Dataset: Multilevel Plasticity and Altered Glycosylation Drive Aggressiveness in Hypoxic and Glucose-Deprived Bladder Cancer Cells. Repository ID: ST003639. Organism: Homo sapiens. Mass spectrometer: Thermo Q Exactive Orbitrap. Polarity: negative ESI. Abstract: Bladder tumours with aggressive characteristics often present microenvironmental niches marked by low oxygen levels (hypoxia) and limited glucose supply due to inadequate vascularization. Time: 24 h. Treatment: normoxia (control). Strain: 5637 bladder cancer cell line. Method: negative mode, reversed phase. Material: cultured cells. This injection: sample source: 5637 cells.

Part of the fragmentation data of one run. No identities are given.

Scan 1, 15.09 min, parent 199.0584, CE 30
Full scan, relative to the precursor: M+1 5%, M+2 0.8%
m/z 61.9871(100)

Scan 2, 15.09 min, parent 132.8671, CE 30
m/z 68.9945(61) | 71.0125(4) | 90.0087(10) | 106.0036(5) | 112.9847(19) | 115.0032(3) | 115.9199(41) | 132.8671(100)

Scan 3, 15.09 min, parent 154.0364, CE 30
m/z 66.0086(8) | 85.0031(68) | 86.9972(5) | 87.9994(86) | 102.0294(4) | 127.0253(100) | 154.0367(8)

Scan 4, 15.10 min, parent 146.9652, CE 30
m/z 57.9744(5) | 61.9871(100)

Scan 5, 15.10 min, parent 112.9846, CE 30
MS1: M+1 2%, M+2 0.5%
m/z 68.9946(100)

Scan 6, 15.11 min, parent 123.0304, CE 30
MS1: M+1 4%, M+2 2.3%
m/z 65.9973(9) | 75.9430(4) | 79.9562(7) | 96.0193(100)

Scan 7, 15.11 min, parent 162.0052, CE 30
m/z 61.9871(19) | 66.0086(45) | 115.9199(100) | 116.9199(6) | 118.0150(64) | 118.9919(5) | 125.8989(5)

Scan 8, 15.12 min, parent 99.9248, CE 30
m/z 53.4340(1) | 60.4284(1) | 61.3744(1) | 66.3300(1) | 68.6139(1) | 81.1228(1) | 99.9248(100)

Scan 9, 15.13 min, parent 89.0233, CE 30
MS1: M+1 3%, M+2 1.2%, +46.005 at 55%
m/z 50.6096(5) | 63.0501(5) | 63.9132(6) | 69.1991(5) | 82.5385(5) | 89.0233(100)

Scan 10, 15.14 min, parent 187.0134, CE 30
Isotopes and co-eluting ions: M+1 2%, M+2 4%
m/z 57.8989(56) | 66.0085(90) | 77.1071(71) | 125.0959(95) | 144.0076(73) | 165.1491(100)

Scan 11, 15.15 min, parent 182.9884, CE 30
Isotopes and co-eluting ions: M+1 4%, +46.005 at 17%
m/z 68.9946(61) | 112.9847(100)

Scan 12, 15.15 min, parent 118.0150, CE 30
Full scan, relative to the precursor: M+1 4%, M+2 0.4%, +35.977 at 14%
m/z 66.0086(100) | 100.9249(8) | 118.0151(72)

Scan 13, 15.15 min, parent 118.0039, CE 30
m/z 66.0086(100) | 100.9249(11) | 118.0039(15)

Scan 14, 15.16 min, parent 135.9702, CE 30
m/z 65.0133(5) | 66.0086(5) | 93.0195(6) | 109.9411(100) | 135.9702(18)

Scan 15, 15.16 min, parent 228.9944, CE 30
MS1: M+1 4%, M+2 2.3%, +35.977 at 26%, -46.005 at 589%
m/z 57.9026(34) | 72.8871(35) | 112.0581(38) | 112.9848(100) | 165.1537(63)

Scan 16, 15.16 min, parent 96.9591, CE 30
m/z 79.9562(6) | 96.9591(100)

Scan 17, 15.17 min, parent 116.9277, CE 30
m/z 66.0086(14) | 90.0087(3) | 99.9248(27) | 100.9250(2) | 116.9277(100)

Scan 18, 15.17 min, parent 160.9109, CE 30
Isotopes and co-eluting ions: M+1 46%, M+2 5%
m/z 66.0086(24) | 90.0086(10) | 115.9199(96) | 116.9198(15) | 116.9277(13) | 117.9179(13) | 118.0151(36) | 123.9010(11) | 125.8992(20) | 134.0464(9) | 160.9110(100)

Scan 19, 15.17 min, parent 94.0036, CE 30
m/z 66.0085(25) | 66.0938(13) | 79.9562(36) | 94.0036(100)

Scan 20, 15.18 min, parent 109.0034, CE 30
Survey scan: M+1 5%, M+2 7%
m/z 58.9056(22) | 65.0131(34) | 66.0086(41) | 81.9923(47) | 95.9240(25) | 99.9248(38) | 109.0034(100)

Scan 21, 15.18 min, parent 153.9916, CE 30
m/z 66.0084(14) | 85.0033(70) | 87.9993(70) | 96.9587(5) | 102.0300(5) | 127.0254(100) | 153.9918(56)

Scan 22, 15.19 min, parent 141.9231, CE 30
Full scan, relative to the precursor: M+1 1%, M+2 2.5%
m/z 99.9248(100) | 100.9251(6) | 109.9329(10) | 141.9232(9)

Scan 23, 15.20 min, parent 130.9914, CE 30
m/z 61.9871(100)

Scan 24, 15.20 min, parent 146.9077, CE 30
m/z 57.9744(4) | 61.9871(100)

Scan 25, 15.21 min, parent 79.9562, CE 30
m/z 79.9562(100)

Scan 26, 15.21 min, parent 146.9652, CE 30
m/z 61.9871(100)

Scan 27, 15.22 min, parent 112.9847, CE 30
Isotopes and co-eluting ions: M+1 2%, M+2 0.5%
m/z 68.9945(100)

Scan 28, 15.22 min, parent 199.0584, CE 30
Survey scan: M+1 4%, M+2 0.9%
m/z 61.9871(100)

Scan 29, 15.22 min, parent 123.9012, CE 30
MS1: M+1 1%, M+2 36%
m/z 56.0249(1) | 61.9869(2) | 65.9972(3) | 79.9563(4) | 87.0169(2) | 93.0085(2) | 94.9797(11) | 96.0191(17) | 96.9591(5) | 106.9797(3) | 123.9013(100)

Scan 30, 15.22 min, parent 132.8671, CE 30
m/z 61.9872(2) | 63.9914(2) | 65.9975(2) | 68.9946(41) | 77.0135(3) | 78.0085(2) | 90.0086(3) | 106.0036(8) | 112.9850(11) | 113.0932(3) | 115.9199(44) | 132.8672(100)

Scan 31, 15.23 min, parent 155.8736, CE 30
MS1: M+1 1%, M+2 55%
m/z 57.9745(100) | 77.0055(28) | 79.9562(6) | 80.9641(37) | 85.0032(38) | 93.0005(10) | 96.9589(6) | 108.9894(4) | 113.9254(18) | 155.8740(82)

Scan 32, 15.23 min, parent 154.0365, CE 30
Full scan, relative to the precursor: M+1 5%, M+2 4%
m/z 66.0084(12) | 85.0032(76) | 87.9992(58) | 96.9591(6) | 112.9364(5) | 127.0253(100) | 154.0363(9)

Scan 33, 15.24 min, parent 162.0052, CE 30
m/z 61.9872(23) | 66.0086(40) | 115.9198(100) | 116.9199(8) | 118.0151(58) | 125.8990(6)

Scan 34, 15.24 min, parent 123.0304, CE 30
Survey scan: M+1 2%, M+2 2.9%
m/z 64.0052(5) | 65.9394(5) | 79.9561(22) | 80.9218(5) | 94.9798(7) | 96.0194(100)

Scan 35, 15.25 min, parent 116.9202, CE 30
m/z 66.0085(41) | 90.0086(9) | 99.9248(100) | 100.9248(9)

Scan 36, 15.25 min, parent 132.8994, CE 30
m/z 63.9913(2) | 65.0129(2) | 68.9945(48) | 90.0084(5) | 106.0034(3) | 106.0397(3) | 112.9845(20) | 115.9198(60) | 116.9198(5) | 132.8994(100)

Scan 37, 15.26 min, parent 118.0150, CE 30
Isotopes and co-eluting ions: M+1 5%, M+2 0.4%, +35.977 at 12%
m/z 66.0086(100) | 100.9248(11) | 118.0150(76)

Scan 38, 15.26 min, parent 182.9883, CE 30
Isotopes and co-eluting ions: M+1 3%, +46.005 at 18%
m/z 68.9946(60) | 112.9847(100)

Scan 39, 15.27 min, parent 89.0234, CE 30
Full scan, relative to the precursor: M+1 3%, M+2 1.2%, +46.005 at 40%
m/z 56.9108(4) | 89.0234(100)

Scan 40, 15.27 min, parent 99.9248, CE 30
m/z 78.1286(1) | 99.9248(100)

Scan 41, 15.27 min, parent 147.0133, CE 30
m/z 61.9871(100)

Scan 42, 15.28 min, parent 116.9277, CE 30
m/z 66.0085(13) | 90.0087(3) | 99.9248(26) | 100.9250(2) | 116.9276(100)

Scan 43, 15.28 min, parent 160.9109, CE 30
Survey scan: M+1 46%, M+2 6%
m/z 66.0086(20) | 90.0086(9) | 115.9198(67) | 116.9199(17) | 116.9276(11) | 117.9180(18) | 118.0150(31) | 123.9014(12) | 125.8990(22) | 134.0462(7) | 160.9109(100)

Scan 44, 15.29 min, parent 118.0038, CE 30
m/z 66.0085(100) | 100.9249(10) | 118.0038(13)

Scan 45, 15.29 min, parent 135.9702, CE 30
m/z 65.0133(9) | 66.0085(12) | 80.9638(7) | 87.9993(5) | 93.0196(9) | 99.9248(4) | 109.0508(5) | 109.9411(100) | 135.9702(41)

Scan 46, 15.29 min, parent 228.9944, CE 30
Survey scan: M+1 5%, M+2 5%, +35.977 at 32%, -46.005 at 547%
m/z 61.9872(50) | 68.9945(32) | 73.0927(22) | 83.9108(20) | 112.9847(100) | 165.1660(38) | 221.2670(29)

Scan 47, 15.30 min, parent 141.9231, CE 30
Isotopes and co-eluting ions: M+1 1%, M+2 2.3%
m/z 99.9248(100) | 100.9249(7) | 109.9331(11) | 141.9233(8)

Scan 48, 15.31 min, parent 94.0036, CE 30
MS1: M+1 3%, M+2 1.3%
m/z 66.0086(24) | 79.9562(35) | 94.0037(100)

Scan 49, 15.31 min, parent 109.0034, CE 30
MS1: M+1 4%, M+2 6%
m/z 66.0083(100) | 99.9248(93) | 109.0035(93)

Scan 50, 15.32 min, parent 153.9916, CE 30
m/z 66.0085(5) | 85.0032(81) | 87.9993(50) | 102.0296(5) | 127.0254(100) | 153.9916(38)

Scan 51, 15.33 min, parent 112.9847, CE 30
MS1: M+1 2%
m/z 68.9946(100)

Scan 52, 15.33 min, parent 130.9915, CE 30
m/z 61.9871(100)

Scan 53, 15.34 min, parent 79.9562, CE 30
m/z 58.9870(1) | 79.9562(100)

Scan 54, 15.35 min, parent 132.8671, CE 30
m/z 63.9914(2) | 68.9946(27) | 77.0133(2) | 86.9238(1) | 90.0087(3) | 94.9540(2) | 100.8496(1) | 106.0035(2) | 112.9847(8) | 115.9199(32) | 121.0608(2) | 132.8671(100)

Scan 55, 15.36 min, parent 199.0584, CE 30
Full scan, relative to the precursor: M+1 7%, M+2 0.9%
m/z 61.9871(100)

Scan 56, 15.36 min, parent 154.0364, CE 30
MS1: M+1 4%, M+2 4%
m/z 66.0086(5) | 85.0032(68) | 87.9994(67) | 96.9590(13) | 127.0254(100) | 154.0367(13)

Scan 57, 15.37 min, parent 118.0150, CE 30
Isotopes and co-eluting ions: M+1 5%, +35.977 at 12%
m/z 66.0086(100) | 100.9251(9) | 118.0151(70)

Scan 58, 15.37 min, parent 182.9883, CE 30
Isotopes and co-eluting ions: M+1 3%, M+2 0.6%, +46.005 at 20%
m/z 68.9946(61) | 112.9847(100)

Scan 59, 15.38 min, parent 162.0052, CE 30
m/z 61.9871(28) | 66.0085(44) | 115.9198(100) | 116.9198(8) | 118.0150(65) | 118.9917(7)

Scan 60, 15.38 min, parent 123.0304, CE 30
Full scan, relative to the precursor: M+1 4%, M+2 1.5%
m/z 51.9415(5) | 53.0026(4) | 64.0054(8) | 65.9972(12) | 79.9563(10) | 94.9798(11) | 95.9749(5) | 96.0193(100) | 110.8593(6)
